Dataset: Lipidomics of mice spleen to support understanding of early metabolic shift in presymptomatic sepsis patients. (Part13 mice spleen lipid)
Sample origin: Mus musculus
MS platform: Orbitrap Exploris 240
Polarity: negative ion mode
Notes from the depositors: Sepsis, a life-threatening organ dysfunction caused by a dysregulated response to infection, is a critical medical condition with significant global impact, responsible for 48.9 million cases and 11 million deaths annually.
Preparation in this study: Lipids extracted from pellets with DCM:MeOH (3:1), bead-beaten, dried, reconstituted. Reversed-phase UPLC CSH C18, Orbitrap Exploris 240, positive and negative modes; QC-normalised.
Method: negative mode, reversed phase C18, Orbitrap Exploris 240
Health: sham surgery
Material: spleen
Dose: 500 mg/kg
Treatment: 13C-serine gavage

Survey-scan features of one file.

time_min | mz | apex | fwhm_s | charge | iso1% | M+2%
7.36 | 963.538 | 2.5e5 | 11 | 1 | 42 | -
7.36 | 346.018 | 2.2e5 | 18 | - | - | -
7.38 | 968.175 | 2.0e5 | 11 | 1 | 90 | -
7.39 | 812.581 | 1.6e5 | 9 | 1 | 48 | -
7.41 | 299.002 | 4.0e5 | 12 | - | - | -
7.41 | 229.874 | 2.1e5 | 10 | - | - | -
7.41 | 512.166 | 1.8e5 | 17 | - | - | -
7.42 | 210.950 | 9.7e5 | 51 | - | - | -
7.42 | 256.955 | 8.0e5 | 53 | - | - | -
7.42 | 504.135 | 1.7e5 | 7 | 1 | 24 | -
7.42 | 814.500 | 1.7e5 | 7 | - | - | -
7.43 | 219.845 | 6.1e5 | 7 | - | - | -
7.43 | 720.497 | 4.3e5 | 9 | 1 | 56 | 13
7.43 | 221.842 | 3.6e5 | 8 | - | - | -
7.43 | 261.892 | 1.8e5 | 7 | - | - | -
7.45 | 215.868 | 3.2e5 | 9 | - | - | -
7.45 | 205.840 | 2.9e5 | 7 | - | - | -
7.45 | 207.837 | 2.7e5 | 7 | - | - | -
7.45 | 217.866 | 1.9e5 | 8 | - | - | -
7.45 | 229.921 | 1.8e5 | 7 | - | - | -
7.45 | 607.138 | 1.6e5 | 8 | 1 | 63 | -
7.47 | 878.590 | 3.8e5 | 9 | 1 | 52 | -
7.48 | 747.516 | 1.4e6 | 12 | 1 | 51 | -
7.48 | 931.102 | 3.4e5 | 6 | - | - | -
7.48 | 982.088 | 3.1e5 | 5 | 1 | 85 | -
7.48 | 912.029 | 2.3e5 | 4 | - | - | -
7.48 | 914.026 | 2.1e5 | 5 | - | - | -
7.49 | 749.580 | 1.2e6 | 7 | 1 | 51 | 12
7.49 | 968.086 | 4.8e5 | 5 | 1 | 68 | 75
7.49 | 955.053 | 3.3e5 | 8 | 1 | 61 | -
7.49 | 958.053 | 3.1e5 | 5 | 1 | 89 | 102
7.50 | 930.111 | 5.1e5 | 7 | - | - | -
7.51 | 892.172 | 6.1e5 | 6 | - | - | -
7.51 | 952.051 | 4.9e5 | 8 | 1 | 91 | 95
7.51 | 982.534 | 4.7e5 | 8 | 1 | 56 | -
7.51 | 242.943 | 3.1e5 | 11 | - | - | -
7.51 | 1050.519 | 2.1e5 | 6 | - | - | -
7.51 | 921.084 | 2.0e5 | 5 | - | - | -
7.51 | 844.548 | 1.8e5 | 3 | - | - | -
7.52 | 920.562 | 7.1e5 | 10 | - | - | -
7.52 | 962.082 | 6.7e5 | 8 | 1 | 89 | -
7.52 | 853.134 | 4.0e5 | 7 | - | - | -
7.52 | 855.133 | 3.6e5 | 8 | 1 | 59 | -
7.52 | 856.511 | 3.2e5 | 10 | - | - | -
7.52 | 745.207 | 3.1e5 | 8 | - | - | -
7.52 | 803.106 | 2.9e5 | 7 | - | - | -
7.52 | 984.087 | 2.8e5 | 7 | - | - | -
7.52 | 965.079 | 2.5e5 | 8 | - | - | -
7.52 | 804.105 | 2.4e5 | 12 | - | - | -
7.52 | 656.071 | 2.4e5 | 3 | - | - | -
7.52 | 946.156 | 2.1e5 | 6 | - | - | -
7.52 | 749.525 | 2.1e5 | 7 | - | - | -
7.52 | 942.020 | 2.0e5 | 3 | - | - | -
7.53 | 653.087 | 1.1e6 | 7 | - | - | -
7.53 | 859.185 | 9.0e5 | 7 | 1 | 82 | 71
7.53 | 861.549 | 7.2e5 | 8 | 1 | 64 | -
7.53 | 833.515 | 3.3e5 | 8 | - | - | -
7.53 | 655.089 | 3.0e5 | 6 | - | - | -
7.53 | 201.071 | 2.4e5 | 9 | - | - | -
7.53 | 880.153 | 2.4e5 | 8 | - | - | -
7.53 | 1051.525 | 2.3e5 | 6 | - | - | -
7.53 | 920.082 | 2.0e5 | 5 | - | - | -
7.53 | 918.480 | 1.8e5 | 10 | - | - | -
7.54 | 893.155 | 1.5e6 | 7 | 1 | 77 | 66
7.54 | 580.495 | 8.7e5 | 7 | 1 | 34 | -
7.54 | 671.100 | 5.6e5 | 7 | 1 | 62 | 58
7.54 | 734.534 | 3.1e5 | 8 | - | - | -
7.54 | 842.547 | 2.9e5 | 10 | - | - | -
7.54 | 955.451 | 2.6e5 | 7 | - | - | -
7.54 | 786.527 | 2.6e5 | 7 | - | - | -
7.54 | 962.470 | 2.6e5 | 10 | - | - | -
7.54 | 570.466 | 2.2e5 | 7 | - | - | -
7.54 | 567.087 | 2.1e5 | 8 | - | - | -
7.54 | 882.155 | 2.0e5 | 5 | - | - | -
7.54 | 1067.113 | 1.8e5 | 8 | - | - | -
7.54 | 732.103 | 1.7e5 | 6 | - | - | -
7.55 | 203.087 | 9.8e5 | 13 | - | - | -
7.55 | 921.565 | 4.1e5 | 10 | - | - | -
7.55 | 964.080 | 3.9e5 | 9 | - | - | -
7.55 | 918.205 | 3.5e5 | 8 | 1 | 57 | 51
7.55 | 854.134 | 3.0e5 | 7 | - | - | -
7.55 | 805.105 | 2.3e5 | 7 | 1 | 56 | -
7.55 | 811.127 | 2.1e5 | 8 | 1 | 82 | -
7.55 | 227.495 | 2.1e5 | 10 | - | - | -
7.57 | 953.122 | 8.7e5 | 7 | 1 | 92 | 83
7.57 | 832.511 | 5.4e5 | 8 | - | - | -
7.57 | 894.481 | 4.3e5 | 8 | 1 | 59 | -
7.57 | 654.088 | 4.3e5 | 8 | - | - | -
7.57 | 902.178 | 2.7e5 | 6 | - | - | -
7.57 | 657.066 | 2.5e5 | 5 | - | - | -
7.57 | 857.515 | 1.8e5 | 6 | - | - | -
7.58 | 744.563 | 1.3e6 | 8 | 1 | 51 | 23
7.58 | 931.153 | 5.4e5 | 8 | 1 | 57 | -
7.58 | 648.481 | 2.0e5 | 7 | - | - | -
7.59 | 203.074 | 3.5e5 | 8 | - | - | -
7.59 | 814.543 | 2.4e5 | 10 | - | - | -
7.60 | 655.066 | 3.8e5 | 3 | - | - | -
7.60 | 993.486 | 2.7e5 | 10 | - | - | -
7.60 | 957.120 | 2.4e5 | 8 | - | - | -
7.60 | 1061.475 | 1.8e5 | 5 | - | - | -
7.60 | 521.083 | 1.7e5 | 10 | - | - | -
7.60 | 1006.522 | 1.6e5 | 10 | - | - | -
7.61 | 805.569 | 1.3e6 | 10 | 1 | 23 | -
7.61 | 877.122 | 3.9e5 | 5 | 1 | 79 | 64
7.61 | 878.214 | 2.0e5 | 7 | 1 | 66 | -
7.61 | 1045.174 | 1.6e5 | 7 | - | - | -
7.62 | 685.151 | 6.5e5 | 7 | 1 | 61 | 52
7.62 | 834.565 | 5.1e5 | 10 | 1 | 65 | -
7.62 | 916.539 | 2.8e5 | 10 | 1 | 55 | -
7.62 | 967.174 | 2.7e5 | 8 | 1 | 84 | 93
7.63 | 792.531 | 9.1e5 | 10 | 1 | 53 | 41
7.63 | 938.534 | 6.4e5 | 10 | 1 | 45 | -
7.63 | 860.519 | 2.8e5 | 13 | - | - | -
7.63 | 858.118 | 1.8e5 | 5 | - | - | -
7.64 | 932.518 | 1.3e6 | 10 | 1 | 50 | 21
7.64 | 757.191 | 1.1e6 | 7 | 1 | 72 | 61
7.64 | 445.084 | 8.9e5 | 6 | 1 | 32 | 27
7.64 | 1000.504 | 6.0e5 | 10 | 1 | 60 | 24
7.65 | 505.051 | 1.0e6 | 7 | 1 | 39 | 33
7.65 | 641.106 | 5.3e5 | 7 | 1 | 60 | 40
7.65 | 854.522 | 4.1e5 | 11 | 1 | 51 | -
7.65 | 819.550 | 3.7e5 | 10 | 1 | 48 | -
7.65 | 886.520 | 3.1e5 | 8 | 1 | 75 | -
7.65 | 1062.477 | 2.7e5 | 12 | 1 | 55 | -
7.65 | 922.493 | 2.6e5 | 9 | 1 | 60 | -
7.65 | 1007.536 | 2.5e5 | 8 | - | - | -
7.65 | 1013.090 | 2.0e5 | 5 | - | - | -
7.65 | 948.491 | 2.0e5 | 7 | 1 | 69 | -
7.65 | 669.065 | 1.7e5 | 3 | - | - | -
7.66 | 829.193 | 1.0e6 | 8 | 1 | 79 | 57
7.66 | 716.145 | 7.1e5 | 8 | 1 | 51 | 20
7.66 | 823.185 | 3.1e5 | 8 | 1 | 59 | 23
7.66 | 917.167 | 2.6e5 | 8 | - | - | -
7.66 | 802.657 | 2.4e5 | 7 | - | - | -
7.66 | 857.118 | 2.4e5 | 5 | - | - | -
7.66 | 828.196 | 2.3e5 | 7 | - | - | -
7.66 | 954.507 | 2.1e5 | 8 | 1 | 48 | -
7.66 | 1130.463 | 2.1e5 | 11 | 1 | 54 | -
7.67 | 952.095 | 6.8e5 | 8 | 1 | 79 | 76
7.67 | 900.120 | 4.1e5 | 7 | 1 | 82 | -
7.67 | 916.165 | 2.4e5 | 8 | - | - | -
7.67 | 373.045 | 2.2e5 | 9 | - | - | -
7.67 | 990.479 | 1.7e5 | 9 | - | - | -
7.67 | 891.090 | 1.6e5 | 8 | - | - | -
7.67 | 923.139 | 1.6e5 | 8 | - | - | -
7.69 | 820.188 | 1.2e6 | 8 | 1 | 78 | 64
7.69 | 1008.542 | 1.6e5 | 6 | - | - | -
7.70 | 847.087 | 3.4e5 | 6 | 1 | 79 | 88
7.70 | 942.067 | 3.0e5 | 7 | 1 | 74 | 96
7.70 | 1068.493 | 2.1e5 | 12 | - | - | -
7.70 | 918.163 | 1.9e5 | 6 | - | - | -
7.71 | 884.053 | 8.8e5 | 7 | 1 | 74 | 50
7.71 | 890.089 | 2.1e5 | 8 | - | - | -
7.71 | 688.492 | 2.0e5 | 10 | 1 | 39 | -
7.72 | 882.055 | 7.1e5 | 7 | 1 | 74 | -
7.75 | 215.868 | 2.7e5 | 17 | - | - | -
7.76 | 221.842 | 4.3e5 | 16 | - | - | -
7.76 | 207.837 | 2.9e5 | 15 | - | - | -
7.76 | 341.049 | 2.6e5 | 19 | - | - | -
7.76 | 261.892 | 2.0e5 | 15 | - | - | -
7.76 | 708.497 | 1.6e5 | 9 | 1 | 48 | -
7.76 | 255.822 | 1.6e5 | 15 | - | - | -
7.77 | 217.866 | 1.9e5 | 16 | - | - | -
7.78 | 219.845 | 6.5e5 | 15 | - | - | -
7.78 | 229.921 | 1.7e5 | 16 | - | - | -
7.79 | 852.063 | 8.5e5 | 7 | 1 | 70 | 110
7.79 | 761.581 | 2.6e5 | 8 | 1 | 51 | -
7.79 | 844.032 | 1.7e5 | 7 | 1 | 66 | 60
7.81 | 862.092 | 1.2e6 | 7 | 1 | 70 | 79
7.82 | 912.074 | 1.9e5 | 8 | 1 | 69 | 77
7.83 | 939.161 | 3.5e5 | 8 | 1 | 74 | -
7.83 | 897.189 | 2.0e5 | 9 | - | - | -
7.84 | 872.119 | 5.2e5 | 7 | 1 | 61 | 47
7.84 | 815.175 | 3.0e5 | 8 | 1 | 78 | -
7.84 | 929.132 | 2.6e5 | 8 | 1 | 81 | 110
7.84 | 898.185 | 2.6e5 | 10 | - | - | -
7.84 | 818.547 | 2.5e5 | 12 | - | - | -
7.85 | 932.099 | 3.9e5 | 8 | 1 | 79 | 75
7.85 | 808.507 | 2.4e5 | 10 | 1 | 52 | -
7.85 | 1026.520 | 2.2e5 | 12 | 1 | 54 | -
7.85 | 1038.077 | 2.2e5 | 9 | 1 | 87 | 70
7.85 | 870.479 | 2.1e5 | 10 | 1 | 34 | 34
7.85 | 239.949 | 2.1e5 | 22 | - | - | -
7.85 | 494.106 | 1.7e5 | 14 | - | - | -
7.85 | 1028.048 | 1.6e5 | 9 | 1 | 91 | 110
7.86 | 567.088 | 1.4e6 | 7 | 1 | 45 | 35
7.86 | 947.181 | 1.2e6 | 10 | 1 | 77 | 68
7.86 | 817.158 | 3.9e5 | 9 | 1 | 77 | -
7.86 | 941.159 | 2.5e5 | 8 | 1 | 64 | -
7.86 | 502.137 | 2.3e5 | 15 | 1 | 39 | -
7.86 | 922.076 | 2.3e5 | 9 | 1 | 85 | 100
7.86 | 956.151 | 2.0e5 | 8 | 1 | 64 | -
7.86 | 903.155 | 2.0e5 | 8 | - | - | -
7.86 | 878.129 | 1.7e5 | 16 | - | - | -
7.87 | 869.165 | 1.4e6 | 8 | 1 | 75 | 97
7.87 | 803.105 | 1.1e6 | 7 | 1 | 79 | 64
7.87 | 521.082 | 1.1e6 | 7 | 1 | 48 | 37
7.87 | 727.107 | 1.9e5 | 8 | - | - | -
7.87 | 964.549 | 1.8e5 | 12 | - | - | -
7.87 | 925.074 | 1.7e5 | 10 | - | - | -
